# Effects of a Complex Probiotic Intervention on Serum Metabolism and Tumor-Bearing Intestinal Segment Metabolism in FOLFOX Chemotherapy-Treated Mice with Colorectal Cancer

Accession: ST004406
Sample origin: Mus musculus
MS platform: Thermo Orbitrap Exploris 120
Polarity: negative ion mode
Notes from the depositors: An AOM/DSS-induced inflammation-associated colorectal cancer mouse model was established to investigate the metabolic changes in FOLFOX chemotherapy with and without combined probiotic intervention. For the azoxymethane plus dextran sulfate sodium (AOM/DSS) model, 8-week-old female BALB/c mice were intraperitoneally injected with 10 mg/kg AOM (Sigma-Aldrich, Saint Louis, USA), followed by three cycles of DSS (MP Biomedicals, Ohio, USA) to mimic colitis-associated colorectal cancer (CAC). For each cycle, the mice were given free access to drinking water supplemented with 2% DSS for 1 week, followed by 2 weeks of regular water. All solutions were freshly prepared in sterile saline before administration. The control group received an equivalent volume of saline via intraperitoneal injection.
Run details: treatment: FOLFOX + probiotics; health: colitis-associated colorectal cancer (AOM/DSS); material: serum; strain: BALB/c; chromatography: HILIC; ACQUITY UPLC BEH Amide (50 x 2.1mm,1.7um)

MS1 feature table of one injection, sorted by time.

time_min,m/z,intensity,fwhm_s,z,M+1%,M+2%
1.01,597.302,1.1e5,18,-,-,-
1.01,266.067,1.0e5,3,-,-,-
1.01,221.066,1.0e5,21,-,-,-
1.01,186.055,9.7e4,7,-,-,-
1.01,88.040,7.5e4,9,-,-,-
1.01,920.499,6.2e4,9,-,-,-
1.01,459.294,6.0e4,5,-,-,-
1.02,265.066,2.0e5,5,-,-,-
1.02,106.041,1.2e5,22,-,-,-
1.02,236.991,1.1e5,5,-,-,-
1.02,267.071,1.1e5,9,-,-,-
1.02,870.546,9.1e4,8,-,-,-
1.02,238.072,8.7e4,7,-,-,-
1.02,112.040,8.6e4,4,-,-,-
1.02,593.271,8.3e4,12,-,-,-
1.02,114.936,8.2e4,15,-,-,-
1.02,165.040,8.2e4,7,-,-,-
1.03,601.409,1.9e5,15,-,-,-
1.03,227.052,1.4e5,11,-,-,-
1.03,147.066,1.3e5,13,-,-,-
1.03,286.068,1.2e5,7,-,-,-
1.03,916.565,9.2e4,9,-,-,-
1.03,309.081,8.2e4,6,-,-,-
1.03,174.055,8.2e4,5,-,-,-
1.04,235.973,6.5e5,14,-,-,-
1.04,125.024,5.6e5,11,-,-,-
1.04,199.058,1.9e5,9,-,-,-
1.04,847.623,1.8e5,10,-,-,-
1.04,234.975,1.7e5,15,-,-,-
1.04,139.025,1.0e5,8,-,-,-
1.04,873.699,9.7e4,10,-,-,-
1.04,934.598,7.2e4,5,-,-,-
1.04,236.970,6.5e4,5,-,-,-
1.04,272.077,6.1e4,5,-,-,-
1.05,201.025,4.8e5,28,-,-,-
1.05,295.102,4.3e5,11,-,-,-
1.05,363.217,3.3e5,16,1,36,-
1.05,145.050,1.6e5,9,-,-,-
1.05,577.300,1.5e5,17,-,-,-
1.05,153.016,1.0e5,7,-,-,-
